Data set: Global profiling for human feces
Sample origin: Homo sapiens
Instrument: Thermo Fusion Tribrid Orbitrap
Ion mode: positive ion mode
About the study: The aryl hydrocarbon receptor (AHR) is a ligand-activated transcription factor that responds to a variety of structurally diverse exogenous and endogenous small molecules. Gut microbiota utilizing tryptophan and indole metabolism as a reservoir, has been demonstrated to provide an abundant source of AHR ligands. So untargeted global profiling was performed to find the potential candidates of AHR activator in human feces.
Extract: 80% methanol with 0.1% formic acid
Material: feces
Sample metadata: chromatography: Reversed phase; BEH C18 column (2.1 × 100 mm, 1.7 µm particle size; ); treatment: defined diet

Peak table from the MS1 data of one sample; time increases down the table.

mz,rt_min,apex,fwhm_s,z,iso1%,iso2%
291.1955,9.40,1.9e5,20,-,-,-
448.2365,9.40,1.3e5,13,-,-,-
389.2172,9.40,1.1e5,7,-,-,-
353.2476,9.40,1.1e5,7,-,-,-
285.1850,9.42,2.3e5,5,-,-,-
355.2632,9.42,2.1e5,6,-,-,-
237.1486,9.42,2.1e5,9,-,-,-
371.2066,9.42,1.8e5,8,-,-,-
463.2692,9.42,1.7e5,6,-,-,-
607.3130,9.42,1.7e5,6,-,-,-
255.1591,9.42,1.6e5,8,-,-,-
312.1230,9.42,1.4e5,9,-,-,-
257.1900,9.42,1.4e5,6,-,-,-
219.1380,9.42,1.3e5,11,-,-,-
239.1794,9.42,1.2e5,5,-,-,-
373.2738,9.44,3.5e5,6,-,-,-
486.2602,9.44,1.0e5,4,-,-,-
190.1260,9.46,5.5e5,8,1,10,-
430.2259,9.46,4.1e5,8,1,22,-
609.3287,9.50,3.9e5,8,1,33,-
428.2545,9.52,2.2e5,16,1,21,-
345.2060,9.52,9.3e4,6,-,-,-
371.2581,9.54,3.0e5,6,1,29,-
467.3006,9.57,1.5e5,8,-,-,-
165.1275,9.59,3.9e5,10,1,12,-
147.1170,9.59,3.7e5,13,-,-,-
251.1642,9.59,3.3e5,7,-,-,-
125.0599,9.59,3.1e5,7,-,-,-
269.1748,9.59,2.0e5,9,-,-,-
309.1672,9.59,1.6e5,6,-,-,-
183.1380,9.59,1.3e5,11,-,-,-
278.1751,9.61,9.9e5,9,1,17,-
223.1692,9.61,1.2e5,8,-,-,-
353.2323,9.61,9.2e4,7,-,-,-
459.2379,9.63,5.8e5,5,1,32,-
301.2163,9.63,5.4e5,6,1,25,-
319.2268,9.63,3.7e5,6,1,17,-
307.2016,9.63,3.4e5,8,1,19,-
377.2299,9.63,1.8e5,3,-,-,-
315.1955,9.63,1.4e5,7,-,-,-
381.3112,9.63,1.3e5,8,-,-,-
203.1795,9.63,9.4e4,5,-,-,-
276.1595,9.63,9.2e4,8,-,-,-
101.0599,9.65,1.4e6,28,-,-,-
397.2123,9.65,1.8e5,6,1,21,-
470.2288,9.67,4.8e5,6,1,25,-
195.1744,9.69,2.0e5,10,-,-,-
301.1548,9.69,1.3e5,7,-,-,-
293.2111,9.71,9.3e5,6,1,17,-
609.3287,9.71,7.9e5,5,1,30,-
311.2217,9.71,6.4e5,5,-,-,-
275.2006,9.71,4.1e5,6,-,-,-
347.2428,9.71,2.4e5,5,-,-,-
177.1639,9.71,1.9e5,13,1,21,-
303.1703,9.71,1.8e5,24,-,-,-
369.2247,9.71,1.5e5,5,-,-,-
329.2323,9.71,1.1e5,5,-,-,-
317.1496,9.73,2.6e5,6,-,-,-
179.1795,9.73,1.2e5,16,-,-,-
549.3439,9.75,6.5e5,9,1,33,7
436.2233,9.75,1.6e5,6,-,-,-
425.2325,9.77,1.0e5,5,-,-,-
430.2701,9.78,1.9e6,12,1,27,4
430.2260,9.78,3.3e5,6,-,-,-
448.2807,9.80,9.3e5,12,1,24,-
226.1802,9.80,6.0e5,6,-,-,-
470.2628,9.80,1.6e5,9,-,-,-
244.1908,9.80,1.2e5,6,-,-,-
338.2075,9.82,1.4e5,6,-,-,-
235.1693,9.84,1.4e5,17,-,-,-
613.3601,9.86,4.5e5,10,1,38,-
611.3444,9.86,2.5e5,7,1,34,-
211.0601,9.86,1.0e5,5,-,-,-
130.0864,9.88,2.0e6,28,-,-,-
277.0408,9.90,2.2e5,7,-,-,-
389.2686,9.90,1.6e5,10,1,24,-
400.2694,9.90,1.6e5,5,-,-,-
373.2738,9.92,5.4e5,6,1,26,-
371.2581,9.92,1.4e5,10,1,28,-
355.2631,9.94,8.4e5,6,1,24,-
306.2427,9.94,1.0e5,8,-,-,-
591.3180,9.99,2.3e5,7,1,33,-
549.3436,9.99,1.3e5,8,1,30,-
260.1281,9.99,1.2e5,6,-,-,-
427.2668,9.99,1.1e5,17,-,-,-
609.3287,10.01,1.3e5,8,1,29,-
443.2598,10.03,1.3e5,14,2,43,-
259.1441,10.09,9.4e4,9,-,-,-
468.2133,10.13,7.7e5,6,1,27,-
467.2054,10.13,2.6e5,6,-,-,-
377.2799,10.13,1.2e5,14,-,-,-
355.2631,10.15,1.4e6,6,1,24,-
373.2738,10.15,1.2e6,6,1,23,-
391.2844,10.15,3.3e5,6,-,-,-
289.2163,10.15,1.1e5,8,-,-,-
432.2415,10.17,2.5e5,6,-,-,-
451.2804,10.17,1.3e5,10,-,-,-
613.3600,10.18,1.5e6,7,1,35,7
180.1019,10.18,8.3e5,9,1,10,-
607.3130,10.18,1.6e5,6,1,33,-
101.0599,10.20,1.5e6,84,-,-,-
213.1485,10.20,1.3e6,6,1,14,-
111.0806,10.20,1.2e6,7,1,6,-
81.0701,10.20,9.9e5,8,-,-,-
231.1591,10.20,5.1e5,7,1,17,-
250.1325,10.20,4.6e5,7,2,31,-
499.2579,10.20,3.8e5,7,1,26,-
326.1049,10.20,2.9e5,10,1,11,52
164.5753,10.20,2.6e5,9,2,19,-
310.1325,10.20,1.9e5,10,-,-,-
515.2305,10.20,1.3e5,7,-,-,-
99.0807,10.20,1.1e5,7,-,-,-
178.2800,10.20,1.0e5,14,-,-,-
253.1407,10.20,1.0e5,7,-,-,-
248.1856,10.20,9.7e4,5,-,-,-
416.2465,10.20,9.2e4,8,-,-,-
97.0650,10.22,1.2e6,7,1,6,-
107.0857,10.22,9.8e5,7,1,9,-
95.0858,10.22,9.8e5,7,1,7,-
109.1014,10.22,9.1e5,7,1,8,-
93.0701,10.22,8.7e5,7,-,-,-
91.0545,10.22,8.2e5,8,1,6,-
121.1014,10.22,7.3e5,7,1,9,-
118.0653,10.22,7.1e5,8,1,8,-
155.5700,10.22,5.9e5,11,2,21,-
125.0963,10.22,4.4e5,7,-,-,-
123.1170,10.22,4.0e5,8,-,-,-
83.0858,10.22,3.3e5,7,-,-,-
79.0545,10.22,2.9e5,8,-,-,-
129.0912,10.22,2.4e5,6,-,-,-
483.2805,10.22,9.6e4,6,-,-,-
143.1068,10.22,9.4e4,8,-,-,-
412.2152,10.24,4.3e5,5,-,-,-
325.1983,10.24,3.3e5,6,-,-,-
231.1743,10.24,2.1e5,6,-,-,-
195.1380,10.24,2.0e5,19,-,-,-
595.3494,10.24,1.9e5,70,-,-,-
131.0857,10.24,1.4e5,10,-,-,-
275.1230,10.24,1.1e5,7,-,-,-
267.1955,10.26,1.1e6,8,1,19,-
285.2060,10.26,2.6e5,6,-,-,-
303.2165,10.26,1.1e5,8,-,-,-
213.1638,10.26,1.0e5,9,-,-,-
130.0864,10.28,2.0e6,84,-,-,-
461.2534,10.28,1.7e5,6,1,26,-
275.1754,10.30,3.4e5,6,-,-,-
464.2183,10.30,1.5e5,7,-,-,-
432.2858,10.30,9.8e4,8,-,-,-
295.2268,10.32,2.8e5,8,1,20,-
277.2163,10.32,2.2e5,26,1,25,-
353.2300,10.32,1.0e5,8,-,-,-
607.3132,10.34,1.4e5,7,-,-,-
309.1333,10.36,1.5e5,6,-,-,-
291.1228,10.36,1.1e5,5,-,-,-
181.1224,10.38,1.3e5,14,-,-,-
400.2695,10.38,9.9e4,7,-,-,-
611.3444,10.43,5.6e5,8,1,40,-
407.2793,10.43,1.7e5,7,-,-,-
353.2474,10.43,9.3e4,7,-,-,-
221.1537,10.51,2.2e5,10,-,-,-
239.1642,10.53,1.6e5,9,-,-,-
613.3607,10.53,1.3e5,7,1,41,-
257.1747,10.53,1.1e5,8,-,-,-
302.1751,10.54,1.5e6,5,1,19,-
283.1905,10.54,2.2e5,6,-,-,-
300.1595,10.54,1.2e5,5,-,-,-
318.2276,10.54,1.1e5,11,-,-,-
247.1693,10.54,1.0e5,14,-,-,-
544.3747,10.54,9.2e4,8,-,-,-
265.1799,10.56,4.1e5,7,1,20,-
253.2162,10.56,1.1e5,7,-,-,-
149.1326,10.58,1.5e6,10,1,10,-
185.1537,10.58,1.4e6,10,1,11,-
155.5700,10.58,3.0e5,13,2,14,-
328.1418,10.60,1.0e6,6,2,36,-
326.1050,10.60,1.2e5,13,-,-,-
469.2435,10.62,5.3e5,5,1,25,-
373.2739,10.62,4.4e5,7,1,31,-
355.2632,10.62,3.3e5,14,1,29,-
161.0962,10.62,2.9e5,6,-,-,-
491.2254,10.62,2.8e5,6,-,-,-
137.0962,10.62,1.9e5,9,-,-,-
207.1016,10.62,1.4e5,6,-,-,-
189.0911,10.62,1.0e5,6,-,-,-
412.3059,10.64,1.3e5,13,-,-,-
323.1828,10.66,4.1e5,6,-,-,-
301.2009,10.66,3.1e5,6,1,20,-
219.1743,10.66,3.0e5,6,-,-,-
237.1849,10.66,2.8e5,7,1,21,-
201.1638,10.66,2.2e5,6,-,-,-
395.2904,10.66,1.7e5,18,1,24,-
339.1568,10.66,9.4e4,7,-,-,-
412.2846,10.70,2.3e5,6,1,32,-
304.1906,10.70,2.2e5,7,-,-,-
430.2952,10.70,1.8e5,5,-,-,-
466.3164,10.70,1.1e5,3,-,-,-
416.2466,10.70,9.4e4,16,1,34,-
412.2153,10.72,6.3e5,5,1,22,-
426.2852,10.75,1.8e5,9,1,23,-
79.0182,10.79,2.4e5,208,-,-,-
289.2526,10.85,1.0e5,7,-,-,-
341.2475,10.87,1.7e5,5,-,-,-
421.3061,10.87,1.3e5,5,-,-,-
328.1418,10.89,3.6e5,9,2,39,-
279.2319,10.91,4.6e5,5,1,18,-
297.2425,10.91,2.7e5,13,1,21,-
315.2531,10.91,1.3e5,5,-,-,-
353.2475,10.93,8.0e5,5,1,25,11
389.2687,10.93,4.0e5,5,1,23,-
371.2581,10.93,3.7e5,10,1,23,-
335.2369,10.93,1.6e5,5,-,-,-
259.1727,10.93,1.1e5,5,-,-,-
181.1224,10.97,2.0e5,12,-,-,-
416.2466,10.99,1.2e5,6,-,-,-
373.2738,10.99,1.2e5,9,-,-,-
361.2850,10.99,1.1e5,14,-,-,-
379.2956,11.01,6.3e5,13,1,26,-
407.2793,11.01,3.2e5,6,1,28,-
90.5072,11.10,1.0e6,52,-,-,-
127.0392,11.12,1.5e6,32,-,-,-
228.1958,11.12,4.9e5,9,1,12,-
90.5261,11.12,2.7e5,100,-,-,-
84.9600,11.12,1.4e5,100,-,-,-
158.1540,11.14,4.0e5,8,1,9,-
81.5209,11.18,9.6e5,101,-,-,-
125.9864,11.18,1.8e5,95,-,-,-
306.2064,11.29,1.6e5,4,-,-,-
443.2429,11.29,1.0e5,6,-,-,-
371.2582,11.31,1.6e5,9,-,-,-
428.2545,11.31,1.2e5,10,-,-,-
158.9614,11.35,1.7e5,98,-,-,-
355.2632,11.35,1.5e5,6,-,-,-
436.2233,11.35,1.2e5,5,-,-,-
327.2166,11.35,1.1e5,6,-,-,-
149.0962,11.37,1.5e5,9,-,-,-
127.0392,11.48,1.4e6,4,-,-,-
101.0599,11.55,1.3e6,27,-,-,-
116.0708,11.55,1.2e6,10,-,-,-
371.2581,11.55,2.5e5,7,1,25,-
315.1955,11.55,1.7e5,8,-,-,-
353.2475,11.55,1.3e5,7,-,-,-
130.0864,11.57,1.8e6,27,-,-,-
301.2162,11.63,1.2e6,6,1,19,-
319.2268,11.63,4.7e5,6,1,18,-
359.2192,11.63,2.0e5,6,-,-,-
207.1380,11.63,1.2e5,7,-,-,-
289.2162,11.63,1.2e5,8,-,-,-
283.2056,11.63,1.1e5,5,-,-,-
127.0392,11.71,1.3e6,17,-,-,-
116.0708,11.78,1.1e6,17,-,-,-
371.2581,11.78,2.8e5,5,1,28,-
424.3060,11.78,2.2e5,3,-,-,-
319.1905,11.80,3.1e5,5,-,-,-
403.3208,11.80,1.2e5,8,1,33,-
301.1799,11.80,1.1e5,6,-,-,-
423.3218,11.82,9.7e5,4,1,23,-
385.3102,11.82,2.4e5,7,1,27,-
277.1799,11.82,2.0e5,6,-,-,-
405.3113,11.82,1.5e5,4,-,-,-
149.0235,11.82,1.2e5,10,-,-,-
445.3038,11.82,9.5e4,4,-,-,-
91.0088,11.84,1.2e5,9,-,-,-
277.2162,11.86,2.6e5,13,1,22,-
722.4496,11.86,1.2e5,11,1,46,-
90.5072,11.88,1.6e6,46,-,-,-
193.1223,11.92,2.2e5,7,-,-,-
211.1329,11.92,2.1e5,7,-,-,-
337.2525,11.93,3.2e5,8,-,-,-
391.2843,11.93,2.9e5,6,-,-,-
224.1245,11.93,2.8e5,5,-,-,-
244.6377,11.95,1.9e5,5,-,-,-
91.0088,12.01,1.3e5,9,-,-,-
240.1594,12.05,2.3e5,3,-,-,-
391.2843,12.09,4.1e5,6,1,30,-
357.2788,12.09,2.9e5,6,1,27,-
327.2682,12.09,1.5e5,5,-,-,-
522.3426,12.11,2.5e5,5,-,-,-
486.3215,12.11,2.0e5,5,-,-,-
504.3320,12.11,1.4e5,6,-,-,-
413.3050,12.11,1.0e5,6,-,-,-
414.3004,12.13,1.4e5,4,-,-,-
311.2217,12.13,9.4e4,10,-,-,-
86.0967,12.15,1.0e6,109,-,-,-
423.3215,12.17,1.4e5,8,-,-,-
287.2370,12.18,1.6e5,3,-,-,-
269.2264,12.18,1.0e5,3,-,-,-
286.1438,12.22,2.3e5,3,-,-,-
498.3428,12.22,2.2e5,7,1,26,-
427.2844,12.22,2.2e5,8,1,32,-
445.2951,12.22,1.5e5,8,1,27,-
101.0599,12.30,1.3e6,109,-,-,-
272.2584,12.30,6.1e5,5,-,-,-
414.3003,12.32,5.1e5,5,1,25,-
317.1747,12.32,3.1e5,5,-,-,-
209.1172,12.32,2.1e5,5,-,-,-
432.3109,12.32,1.7e5,3,-,-,-
91.0089,12.34,1.4e5,15,-,-,-
421.3174,12.35,1.0e6,5,1,25,-
398.2415,12.35,5.3e5,5,1,20,-
414.2155,12.35,2.3e5,5,-,-,-
377.2571,12.35,1.3e5,5,-,-,-
419.3017,12.35,9.6e4,8,-,-,-
415.2116,12.41,7.3e5,4,1,27,-
119.0857,12.41,4.5e5,4,-,-,-
303.2319,12.41,2.6e5,6,-,-,-
321.2425,12.41,1.5e5,4,-,-,-
339.2683,12.43,3.5e5,6,1,25,-
375.2894,12.43,3.3e5,4,-,-,-
484.3635,12.49,1.5e5,4,-,-,-
413.3051,12.49,1.4e5,4,-,-,-
431.3157,12.49,1.1e5,6,-,-,-
257.2263,12.54,1.0e5,6,-,-,-
373.2737,12.58,1.9e6,5,1,25,-
309.2576,12.58,1.3e6,3,-,-,-
403.2955,12.58,7.9e5,5,1,26,-
413.2662,12.58,5.3e5,5,-,-,-
337.2525,12.58,4.1e5,5,-,-,-
421.3061,12.58,2.5e5,5,-,-,-
429.2402,12.58,1.6e5,4,-,-,-
443.2880,12.58,1.5e5,5,-,-,-
145.1013,12.58,1.4e5,5,-,-,-
371.2581,12.60,3.3e5,5,1,25,-
389.2688,12.60,1.1e5,6,-,-,-
91.0089,12.70,1.8e5,21,-,-,-
309.2060,12.70,1.8e5,6,-,-,-
415.2116,12.72,2.0e6,6,1,24,-
119.0857,12.72,9.0e5,6,1,9,-
453.1675,12.72,2.4e5,7,-,-,-
460.2695,12.74,4.8e5,5,1,27,-
135.0806,12.74,1.9e5,7,-,-,-
279.2319,12.76,1.9e5,12,-,-,-
337.2348,12.76,1.3e5,4,-,-,-
297.2424,12.82,1.4e5,11,-,-,-
288.2897,12.82,1.4e5,8,-,-,-
100.0141,12.82,1.0e5,8,-,-,-
416.2149,12.86,4.0e5,5,1,17,-
437.1935,12.86,2.4e5,5,-,-,-
317.2111,12.86,1.2e5,4,-,-,-
91.0089,12.90,1.8e5,13,-,-,-
100.0141,13.03,9.6e4,13,-,-,-
408.3109,13.05,3.0e5,3,-,-,-
337.2525,13.05,1.0e5,5,-,-,-
221.1536,13.07,1.6e5,6,-,-,-
195.1380,13.07,1.5e5,6,-,-,-
275.2006,13.07,1.5e5,6,-,-,-
339.2682,13.09,1.2e6,5,-,-,-
247.1690,13.09,1.2e5,3,-,-,-
161.1325,13.09,1.2e5,6,-,-,-
175.1482,13.09,1.1e5,5,-,-,-
300.2897,13.11,1.1e5,20,-,-,-
116.0708,13.16,1.2e6,134,-,-,-
463.3055,13.16,2.0e5,5,-,-,-
302.3053,13.16,1.7e5,10,-,-,-
130.0864,13.18,1.9e6,109,-,-,-
114.0664,13.18,1.2e6,134,-,-,-
277.2162,13.18,1.4e5,10,-,-,-
293.2111,13.26,1.2e5,16,-,-,-
335.2193,13.28,1.2e5,4,-,-,-
351.2530,13.28,9.3e4,7,-,-,-
91.0089,13.29,2.4e5,13,-,-,-
91.0088,13.35,2.0e5,4,-,-,-
124.0871,13.37,9.7e5,70,-,-,-
440.2772,13.37,1.8e5,4,-,-,-
85.0399,13.37,1.0e5,392,-,-,-
130.1592,13.37,9.9e4,74,-,-,-
383.3309,13.37,9.4e4,7,-,-,-
291.1955,13.43,1.0e5,7,-,-,-
303.2319,13.45,9.4e5,5,1,22,-
343.2244,13.45,1.2e5,4,-,-,-
440.2773,13.49,2.1e5,5,-,-,-
99.5125,13.50,2.1e6,122,-,-,-
304.2999,13.50,2.6e5,12,-,-,-
415.3208,13.50,9.2e4,5,-,-,-
91.0089,13.58,2.7e5,13,-,-,-
91.0089,13.65,3.0e5,10,-,-,-
91.5049,13.69,1.6e6,83,-,-,-
452.3221,13.69,2.3e5,4,-,-,-
118.0865,13.73,2.1e6,4,-,-,-
124.0396,13.73,1.6e6,6,-,-,-
91.5050,13.73,1.6e6,6,-,-,-
118.0865,13.76,2.2e6,10,-,-,-
124.0395,13.76,1.7e6,11,-,-,-
92.0055,13.76,9.9e4,117,-,-,-
603.4192,13.78,1.2e5,3,-,-,-
559.3930,13.80,2.3e5,4,2,61,-
581.4060,13.80,2.0e5,4,2,54,-
537.3799,13.82,3.1e5,4,2,48,-
515.3668,13.83,3.2e5,4,2,51,-
493.3536,13.83,2.4e5,4,2,58,-
471.3404,13.85,2.1e5,4,2,39,-
124.0396,13.91,1.6e6,5,-,-,-
118.0865,13.92,2.1e6,12,-,-,-
91.5049,13.92,1.7e6,14,-,-,-
496.3402,13.92,2.9e5,4,-,-,-
124.0871,13.94,8.9e5,36,-,-,-
454.2931,13.94,3.0e5,4,-,-,-
91.5050,13.96,1.7e6,10,-,-,-
91.0089,14.00,2.8e5,19,-,-,-
91.5049,14.05,1.7e6,3,-,-,-
118.0864,14.11,2.2e6,5,-,-,-
